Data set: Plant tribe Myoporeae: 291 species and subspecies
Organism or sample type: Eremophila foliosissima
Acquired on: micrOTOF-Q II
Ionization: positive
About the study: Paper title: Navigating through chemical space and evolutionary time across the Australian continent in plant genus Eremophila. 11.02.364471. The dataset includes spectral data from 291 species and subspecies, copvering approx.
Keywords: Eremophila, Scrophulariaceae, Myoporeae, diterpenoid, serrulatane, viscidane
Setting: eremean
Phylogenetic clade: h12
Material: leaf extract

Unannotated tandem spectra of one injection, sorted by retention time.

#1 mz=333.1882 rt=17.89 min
69.070 [5]
81.070 [8]
93.070 [12]
94.073 [4]
95.085 [3]
105.069 [6]
107.084 [7]
109.061 [5]
119.084 [14]
121.101 [100]
122.110 [4]
131.083 [4]
133.098 [7]
146.099 [3]
153.091 [5]
157.103 [5]
161.136 [4]
165.088 [4]
199.165 [3]
205.124 [5]
239.146 [4]
271.200 [3]

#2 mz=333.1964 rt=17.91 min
67.049 [4]
69.034 [4]
77.035 [5]
81.069 [5]
91.053 [4]
93.069 [20]
95.084 [4]
105.071 [11]
107.086 [6]
119.085 [9]
121.101 [100]
122.104 [10]
123.115 [4]
135.081 [4]
143.082 [3]
145.100 [7]
149.096 [4]
153.091 [4]
159.114 [5]
161.139 [6]
163.107 [4]
171.118 [3]

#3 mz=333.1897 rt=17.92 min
69.070 [4]
79.057 [3]
81.069 [4]
93.071 [18]
95.087 [4]
105.068 [9]
107.084 [3]
111.043 [4]
119.086 [6]
121.101 [100]
122.102 [12]
123.114 [6]
145.100 [5]
147.116 [3]
159.115 [5]
161.133 [4]
163.109 [5]
165.093 [5]

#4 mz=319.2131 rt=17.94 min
69.070 [7]
81.071 [27]
93.069 [37]
95.085 [20]
105.070 [18]
107.084 [25]
109.099 [14]
119.086 [13]
121.101 [100]
122.105 [16]
123.118 [17]
135.079 [9]
137.134 [7]
139.075 [12]
145.101 [7]
147.117 [32]
153.091 [16]
159.116 [15]
161.131 [20]
165.128 [25]
255.208 [10]
301.230 [7]

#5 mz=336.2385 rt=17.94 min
81.069 [10]
93.069 [17]
95.086 [16]
105.069 [16]
107.084 [15]
109.103 [10]
119.085 [16]
121.101 [100]
122.104 [16]
123.118 [16]
133.099 [10]
139.077 [9]
145.104 [8]
147.116 [13]
149.133 [8]
151.074 [11]
161.131 [13]
163.148 [10]
165.086 [11]
165.128 [14]
199.147 [7]
255.213 [9]

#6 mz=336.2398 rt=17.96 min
79.053 [8]
81.069 [20]
93.070 [23]
95.086 [14]
105.070 [13]
107.085 [17]
109.102 [8]
111.043 [13]
119.084 [15]
121.100 [100]
122.103 [10]
123.117 [16]
135.116 [8]
139.075 [9]
145.101 [9]
147.118 [12]
151.074 [7]
153.090 [9]
159.117 [8]
161.133 [12]
165.092 [11]
165.126 [9]

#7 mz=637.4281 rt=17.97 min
81.069 [11]
109.100 [22]
121.101 [62]
123.117 [32]
135.117 [11]
137.131 [9]
139.076 [16]
149.133 [8]
153.090 [24]
161.132 [11]
163.149 [14]
165.090 [25]
165.126 [32]
191.106 [9]
207.138 [20]
255.209 [29]
261.183 [11]
273.221 [17]
283.204 [15]
301.214 [100]
302.218 [25]
319.225 [36]

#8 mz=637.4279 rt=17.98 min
81.069 [11]
95.085 [8]
109.101 [15]
121.101 [54]
123.117 [32]
135.117 [11]
139.076 [13]
149.131 [10]
153.091 [23]
163.147 [15]
165.092 [19]
165.125 [32]
191.106 [9]
207.138 [24]
255.210 [28]
261.184 [10]
273.221 [20]
283.204 [14]
301.215 [100]
302.219 [22]
319.226 [34]
320.230 [8]

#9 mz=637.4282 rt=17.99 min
81.070 [11]
95.085 [8]
109.101 [14]
121.101 [52]
123.116 [33]
135.117 [10]
137.132 [8]
139.076 [12]
153.090 [19]
163.148 [14]
165.091 [17]
165.126 [34]
191.108 [8]
207.138 [15]
255.210 [27]
261.184 [10]
273.219 [15]
283.205 [12]
301.215 [100]
302.217 [23]
319.225 [32]
320.225 [8]

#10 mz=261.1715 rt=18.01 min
67.053 [23]
79.054 [37]
81.069 [65]
91.054 [17]
93.070 [33]
95.085 [47]
105.070 [52]
109.103 [16]
119.084 [46]
121.101 [42]
123.119 [42]
131.085 [19]
133.103 [24]
135.115 [20]
139.074 [22]
145.104 [26]
159.119 [27]
165.090 [23]
187.157 [16]
215.179 [100]
216.183 [20]
243.174 [16]

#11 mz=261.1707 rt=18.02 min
67.054 [16]
79.053 [53]
81.069 [85]
91.054 [23]
93.068 [34]
95.086 [60]
105.070 [72]
107.086 [25]
119.087 [41]
121.101 [38]
123.115 [30]
131.086 [19]
133.101 [17]
139.077 [19]
145.104 [17]
151.073 [29]
159.117 [35]
165.092 [22]
173.132 [18]
187.149 [24]
215.179 [100]
216.178 [27]

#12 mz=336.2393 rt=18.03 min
79.053 [6]
81.069 [17]
93.070 [23]
95.086 [12]
105.070 [16]
107.085 [18]
109.101 [11]
111.043 [11]
119.086 [13]
121.101 [100]
122.104 [11]
123.116 [18]
135.115 [7]
147.117 [10]
151.075 [7]
153.093 [7]
159.115 [7]
161.132 [11]
163.147 [7]
165.090 [9]
165.127 [10]
255.212 [7]

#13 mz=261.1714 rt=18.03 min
79.054 [41]
81.070 [67]
91.054 [29]
93.071 [27]
95.088 [38]
105.070 [58]
107.086 [23]
109.098 [16]
119.085 [41]
121.098 [37]
123.116 [28]
133.102 [16]
135.043 [11]
139.075 [25]
145.101 [24]
151.075 [14]
159.117 [27]
165.089 [29]
173.130 [15]
215.179 [100]
216.181 [19]
243.174 [11]

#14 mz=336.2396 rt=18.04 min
81.070 [22]
93.069 [27]
95.084 [10]
105.070 [17]
107.085 [19]
109.102 [12]
111.045 [8]
119.085 [18]
121.101 [100]
122.103 [11]
123.117 [15]
133.103 [7]
135.116 [11]
145.099 [10]
147.116 [12]
153.091 [8]
159.116 [8]
161.131 [13]
163.148 [8]
165.125 [9]
231.137 [7]
255.211 [9]

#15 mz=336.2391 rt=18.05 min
81.069 [22]
93.070 [29]
95.085 [12]
105.070 [15]
107.085 [15]
109.101 [12]
111.044 [11]
119.084 [14]
121.101 [100]
122.104 [10]
123.116 [17]
135.118 [7]
145.100 [8]
147.116 [14]
151.075 [10]
153.092 [7]
159.118 [9]
161.132 [13]
163.147 [8]
165.089 [9]
165.126 [9]
255.212 [9]

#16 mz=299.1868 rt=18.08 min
79.054 [51]
81.069 [72]
93.069 [79]
95.085 [81]
105.070 [58]
107.084 [94]
109.100 [36]
111.043 [33]
119.086 [83]
121.100 [100]
131.084 [32]
133.099 [30]
143.085 [27]
145.101 [43]
147.115 [44]
151.077 [26]
157.101 [32]
159.115 [70]
161.130 [40]
163.148 [31]
213.128 [26]
255.208 [83]

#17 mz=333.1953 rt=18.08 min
67.053 [7]
81.069 [16]
93.070 [19]
95.085 [8]
105.071 [16]
107.086 [15]
109.102 [8]
111.044 [5]
119.085 [13]
121.101 [100]
123.115 [14]
133.102 [5]
135.119 [6]
139.073 [7]
145.100 [9]
147.115 [10]
151.074 [7]
153.087 [5]
157.108 [6]
161.130 [13]
165.090 [7]
165.124 [8]

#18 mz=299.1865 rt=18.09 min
69.069 [31]
79.055 [35]
81.069 [78]
91.053 [35]
93.070 [64]
95.086 [74]
105.069 [73]
107.086 [92]
109.101 [46]
111.044 [33]
119.086 [55]
121.100 [94]
131.089 [31]
133.103 [40]
139.075 [31]
145.099 [54]
147.117 [47]
159.117 [65]
161.132 [40]
199.147 [31]
231.139 [34]
255.210 [100]

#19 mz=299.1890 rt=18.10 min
67.054 [30]
81.071 [80]
93.069 [91]
95.084 [74]
105.069 [64]
107.085 [87]
109.102 [52]
111.044 [29]
119.085 [64]
121.101 [100]
131.085 [34]
133.101 [35]
143.085 [31]
145.101 [44]
147.116 [34]
157.102 [46]
159.117 [72]
161.132 [38]
185.132 [28]
199.149 [30]
231.140 [41]
255.212 [92]

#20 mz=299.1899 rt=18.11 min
69.069 [37]
79.054 [31]
81.069 [78]
91.053 [31]
93.070 [63]
95.087 [68]
105.070 [33]
107.086 [75]
109.103 [22]
111.045 [33]
119.085 [63]
121.102 [68]
125.058 [24]
143.085 [30]
145.102 [38]
147.120 [25]
157.097 [22]
159.117 [43]
161.133 [27]
163.145 [22]
199.151 [28]
255.210 [100]

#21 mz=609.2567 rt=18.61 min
185.116 [5]
609.264 [100]

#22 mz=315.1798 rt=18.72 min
69.033 [64]
69.069 [12]
93.069 [28]
95.052 [7]
105.065 [10]
107.048 [8]
107.084 [15]
119.051 [7]
119.085 [12]
120.083 [6]
121.065 [9]
121.101 [100]
122.108 [7]
123.048 [11]
133.064 [9]
135.081 [14]
157.101 [9]
159.115 [9]
175.109 [24]
176.116 [9]
203.108 [38]
221.114 [18]

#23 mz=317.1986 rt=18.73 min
69.034 [10]
69.069 [10]
70.037 [4]
79.052 [8]
81.066 [4]
91.053 [5]
93.070 [12]
94.074 [4]
105.067 [6]
107.046 [3]
107.085 [3]
119.087 [6]
121.100 [100]
122.105 [13]
135.080 [4]
147.113 [4]
157.098 [6]
161.059 [4]
175.115 [8]
203.106 [8]
221.116 [4]
255.209 [4]

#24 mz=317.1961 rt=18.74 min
69.031 [14]
69.070 [6]
77.040 [6]
79.052 [7]
80.072 [4]
81.069 [7]
91.056 [5]
93.069 [26]
94.073 [5]
105.072 [5]
117.073 [6]
119.086 [5]
121.100 [100]
122.102 [15]
131.089 [5]
135.082 [5]
137.057 [4]
145.099 [6]
159.114 [4]
203.103 [7]
203.153 [5]
204.110 [5]

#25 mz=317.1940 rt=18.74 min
69.034 [8]
69.070 [10]
77.038 [5]
79.054 [6]
93.069 [28]
94.076 [4]
95.083 [4]
105.067 [5]
107.085 [7]
119.086 [8]
121.101 [100]
122.104 [11]
133.100 [4]
135.080 [3]
135.114 [4]
143.083 [4]
159.121 [4]
161.059 [3]
175.111 [7]
203.103 [11]
213.125 [4]
221.116 [4]

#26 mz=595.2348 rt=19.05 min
119.078 [93]
231.144 [97]
377.157 [90]
519.282 [90]
535.211 [100]

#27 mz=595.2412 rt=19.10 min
121.101 [6]
221.127 [3]
299.195 [4]
595.249 [100]

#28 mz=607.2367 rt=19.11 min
121.109 [48]
547.224 [100]
548.218 [47]
579.263 [53]
579.392 [51]
580.264 [42]

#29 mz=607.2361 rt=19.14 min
299.223 [29]
444.304 [35]
483.395 [28]
547.235 [100]
579.240 [36]
579.287 [40]

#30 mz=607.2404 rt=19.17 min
179.159 [44]
547.249 [64]
579.253 [100]
580.309 [43]

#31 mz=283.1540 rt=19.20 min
69.069 [31]
83.085 [10]
105.065 [8]
117.065 [6]
128.061 [6]
133.065 [29]
143.084 [10]
145.051 [6]
147.086 [6]
159.083 [5]
171.083 [10]
187.114 [5]
198.983 [6]
199.076 [100]
200.080 [14]
215.107 [8]
225.126 [7]
227.103 [9]

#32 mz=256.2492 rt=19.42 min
57.077 [12]
69.068 [13]
71.085 [15]
74.060 [27]
83.087 [11]
88.075 [100]
98.095 [11]
102.092 [56]
116.108 [19]
130.125 [24]

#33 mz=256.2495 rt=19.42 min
60.047 [8]
69.068 [15]
71.051 [11]
74.061 [28]
83.083 [11]
88.075 [100]
89.077 [9]
91.052 [7]
102.090 [70]
114.092 [8]
116.107 [39]
130.113 [12]
144.138 [17]
154.071 [8]

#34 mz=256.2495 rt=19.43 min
69.068 [7]
71.047 [7]
71.087 [23]
74.060 [15]
81.070 [6]
83.083 [12]
85.099 [8]
86.057 [4]
88.075 [100]
89.080 [8]
95.084 [5]
97.098 [7]
100.078 [5]
102.090 [54]
116.109 [7]
130.125 [5]
144.134 [11]
153.160 [9]
156.134 [5]
158.155 [7]
159.173 [4]
181.154 [6]

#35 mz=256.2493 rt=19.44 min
69.071 [13]
71.084 [18]
72.039 [6]
74.061 [33]
75.060 [7]
81.070 [6]
83.084 [18]
85.064 [6]
85.099 [7]
88.076 [100]
90.092 [6]
95.087 [6]
100.075 [7]
102.091 [61]
103.094 [16]
114.101 [5]
116.105 [22]
130.122 [8]
144.147 [6]
158.150 [7]
172.163 [7]
214.216 [6]

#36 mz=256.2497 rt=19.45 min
67.049 [4]
69.066 [9]
71.048 [11]
71.085 [23]
72.088 [6]
74.059 [25]
79.054 [3]
81.070 [5]
83.059 [8]
85.100 [7]
86.059 [5]
88.075 [100]
95.086 [4]
97.072 [4]
97.100 [8]
102.090 [55]
109.099 [5]
116.107 [15]
121.110 [5]
126.134 [3]
130.129 [5]
144.134 [5]

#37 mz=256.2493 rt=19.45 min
57.068 [4]
69.073 [9]
71.052 [4]
71.084 [17]
74.059 [29]
83.087 [9]
85.097 [8]
86.095 [5]
88.075 [100]
96.089 [5]
97.100 [8]
100.075 [8]
102.091 [59]
116.106 [27]
128.118 [4]
130.124 [8]
144.142 [5]
158.151 [5]
172.173 [6]
195.111 [6]
200.218 [4]
229.238 [4]

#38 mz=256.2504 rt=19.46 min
69.070 [15]
71.048 [9]
71.085 [25]
72.082 [5]
74.061 [32]
81.069 [5]
83.048 [5]
83.088 [12]
85.060 [4]
85.101 [4]
86.061 [8]
88.076 [100]
89.076 [7]
93.079 [5]
95.085 [11]
100.077 [7]
102.091 [53]
103.092 [4]
116.107 [18]
130.123 [7]
144.141 [9]
158.152 [4]

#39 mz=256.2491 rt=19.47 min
69.072 [7]
71.049 [5]
71.086 [14]
74.060 [18]
81.067 [8]
83.085 [20]
85.102 [6]
88.076 [100]
89.081 [4]
95.085 [5]
97.064 [9]
97.101 [6]
100.080 [8]
102.091 [53]
103.094 [7]
111.112 [4]
114.092 [5]
116.108 [19]
130.123 [11]
144.150 [5]
172.177 [6]
186.182 [8]

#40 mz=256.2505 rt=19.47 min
57.072 [7]
69.069 [19]
71.049 [9]
71.084 [30]
74.061 [21]
81.069 [9]
83.048 [8]
83.083 [8]
85.064 [6]
85.100 [12]
88.075 [100]
89.079 [9]
93.070 [6]
97.106 [6]
100.078 [12]
102.091 [59]
103.091 [7]
116.108 [23]
125.106 [5]
130.128 [11]
144.135 [5]
200.222 [7]

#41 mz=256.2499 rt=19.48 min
57.069 [6]
69.036 [5]
69.069 [25]
71.048 [10]
71.086 [22]
72.082 [10]
74.059 [43]
83.086 [15]
85.103 [11]
86.059 [9]
88.076 [100]
89.081 [7]
95.083 [8]
97.072 [6]
97.109 [7]
100.074 [8]
102.091 [73]
116.108 [18]
130.125 [13]
144.139 [11]
158.157 [6]
214.216 [6]

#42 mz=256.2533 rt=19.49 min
69.069 [12]
71.086 [15]
74.060 [35]
81.072 [5]
83.085 [6]
85.099 [11]
86.064 [8]
88.075 [100]
89.079 [6]
95.086 [8]
97.062 [8]
97.102 [8]
100.074 [9]
102.091 [70]
111.086 [5]
114.094 [6]
116.107 [23]
123.116 [6]
130.121 [7]
158.141 [6]
186.176 [7]
229.222 [5]

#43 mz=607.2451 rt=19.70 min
171.072 [37]
349.300 [42]
547.241 [100]
547.330 [54]
548.248 [44]
579.242 [34]

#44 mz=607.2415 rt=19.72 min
121.096 [40]
171.097 [29]
329.292 [29]
547.231 [100]
548.218 [84]
548.351 [31]
589.418 [28]

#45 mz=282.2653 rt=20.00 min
67.055 [16]
69.070 [90]
71.084 [25]
72.086 [10]
79.053 [15]
81.070 [29]
83.086 [100]
86.060 [31]
93.069 [28]
95.086 [30]
97.066 [26]
97.101 [78]
100.075 [47]
107.084 [21]
109.098 [24]
111.080 [30]
111.116 [21]
114.093 [28]
121.102 [26]
125.094 [14]
135.118 [23]
149.130 [12]

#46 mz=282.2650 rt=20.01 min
67.054 [20]
69.069 [89]
71.085 [32]
81.070 [34]
83.085 [100]
85.101 [25]
86.061 [23]
93.070 [18]
95.085 [41]
97.065 [23]
97.101 [67]
100.074 [35]
107.085 [29]
109.101 [19]
111.081 [21]
111.118 [17]
114.093 [28]
121.101 [20]
125.094 [12]
128.104 [19]
135.117 [19]
149.133 [14]

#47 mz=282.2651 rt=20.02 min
67.053 [15]
69.070 [88]
71.085 [45]
72.079 [15]
81.070 [44]
83.085 [100]
85.099 [23]
86.060 [23]
86.096 [16]
93.070 [19]
95.086 [30]
97.068 [21]
97.101 [68]
100.074 [36]
107.084 [20]
109.101 [29]
111.081 [22]
111.115 [22]
114.090 [33]
121.100 [22]
125.097 [13]
135.115 [21]

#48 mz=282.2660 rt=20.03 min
67.054 [16]
69.069 [100]
71.084 [32]
79.054 [14]
81.069 [41]
83.085 [94]
85.101 [15]
86.059 [22]
93.072 [30]
95.086 [37]
97.066 [22]
97.101 [61]
100.076 [29]
107.085 [16]
109.100 [17]
111.082 [19]
111.116 [21]
114.091 [29]
121.101 [25]
125.094 [12]
135.114 [18]
149.130 [15]

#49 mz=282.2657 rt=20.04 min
67.052 [13]
69.070 [100]
71.085 [38]
72.080 [13]
81.070 [39]
83.086 [91]
85.101 [21]
86.060 [20]
86.099 [16]
93.071 [17]
95.085 [33]
97.063 [35]
97.101 [81]
100.075 [29]
107.087 [24]
109.102 [17]
111.079 [31]
111.117 [31]
114.091 [28]
121.100 [20]
128.105 [19]
135.120 [18]

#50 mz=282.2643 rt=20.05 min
69.070 [95]
71.086 [41]
79.056 [15]
81.069 [49]
83.085 [100]
85.100 [17]
86.060 [26]
93.072 [21]
95.086 [39]
97.063 [27]
97.101 [66]
100.075 [43]
107.085 [22]
109.101 [25]
111.081 [18]
111.115 [33]
114.091 [33]
121.103 [25]
125.095 [18]
135.120 [15]
139.112 [15]
240.269 [17]

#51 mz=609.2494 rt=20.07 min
199.109 [69]
372.186 [70]
529.348 [75]
591.230 [69]
591.288 [78]
607.251 [100]

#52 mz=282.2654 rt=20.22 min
67.054 [27]
69.069 [100]
71.085 [44]
81.069 [36]
83.085 [84]
85.102 [23]
86.059 [16]
86.097 [12]
93.071 [30]
95.087 [21]
97.066 [31]
97.100 [65]
100.074 [40]
107.085 [27]
109.101 [19]
111.082 [18]
111.116 [14]
114.091 [30]
121.100 [28]
128.106 [23]
135.115 [23]
139.111 [10]

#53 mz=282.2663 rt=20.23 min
67.058 [19]
69.070 [100]
71.086 [45]
72.080 [17]
81.070 [38]
83.046 [19]
83.085 [76]
85.102 [27]
86.063 [22]
93.068 [19]
95.086 [36]
97.065 [43]
97.102 [81]
100.075 [52]
107.085 [22]
109.102 [16]
111.085 [31]
111.116 [32]
114.090 [40]
125.094 [20]
128.109 [19]
135.116 [26]

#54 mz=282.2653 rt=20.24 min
67.052 [20]
69.069 [100]
71.083 [25]
79.056 [14]
81.070 [39]
83.086 [83]
85.101 [13]
86.058 [20]
93.069 [23]
95.084 [37]
97.065 [31]
97.101 [85]
100.075 [46]
107.084 [26]
109.099 [20]
111.081 [25]
111.117 [30]
114.092 [26]
121.101 [20]
125.094 [16]
128.105 [15]
135.118 [25]

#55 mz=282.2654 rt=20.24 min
67.054 [16]
69.070 [83]
71.085 [26]
79.055 [17]
81.071 [41]
83.047 [9]
83.085 [100]
86.061 [16]
93.069 [17]
95.085 [31]
97.065 [14]
97.101 [61]
100.075 [33]
109.101 [13]
111.079 [25]
111.117 [23]
114.094 [28]
121.100 [18]
125.096 [17]
128.106 [25]
135.115 [23]
149.134 [16]

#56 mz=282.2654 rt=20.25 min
67.056 [16]
69.070 [100]
71.085 [29]
72.082 [12]
81.069 [29]
83.085 [80]
85.100 [13]
86.059 [24]
86.095 [13]
93.071 [30]
95.085 [31]
97.063 [39]
97.101 [60]
100.075 [31]
109.100 [18]
111.080 [21]
111.117 [32]
114.091 [27]
121.102 [18]
125.097 [14]
135.117 [24]
149.131 [19]

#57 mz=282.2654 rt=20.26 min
67.053 [13]
69.069 [90]
71.085 [29]
79.055 [16]
81.070 [35]
83.085 [100]
85.103 [16]
86.059 [29]
93.072 [27]
95.087 [29]
97.063 [37]
97.102 [70]
100.076 [27]
107.087 [26]
109.102 [24]
111.081 [22]
114.092 [28]
121.101 [16]
125.094 [18]
128.108 [12]
135.116 [18]
240.267 [12]

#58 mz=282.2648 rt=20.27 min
67.053 [14]
69.071 [78]
71.086 [32]
72.081 [13]
81.070 [29]
83.085 [100]
85.101 [17]
86.059 [29]
93.069 [21]
95.086 [44]
97.065 [33]
97.101 [64]
100.076 [25]
107.084 [16]
109.099 [13]
111.082 [14]
111.115 [25]
114.090 [28]
121.100 [25]
125.094 [18]
128.106 [19]
135.119 [22]

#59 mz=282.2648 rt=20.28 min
67.054 [30]
69.069 [100]
71.087 [36]
81.069 [46]
83.085 [90]
85.101 [18]
86.058 [18]
93.070 [37]
95.087 [31]
97.064 [23]
97.101 [65]
100.076 [39]
107.084 [17]
109.102 [18]
111.081 [27]
111.116 [26]
114.089 [36]
121.100 [26]
125.098 [15]
128.107 [13]
135.116 [42]
142.119 [12]

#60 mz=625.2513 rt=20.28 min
111.118 [27]
215.168 [25]
271.239 [100]
272.241 [31]
304.238 [35]
319.228 [25]
458.289 [32]
492.224 [30]
538.261 [28]
539.266 [29]
565.230 [32]
581.328 [33]
608.255 [78]
609.354 [27]
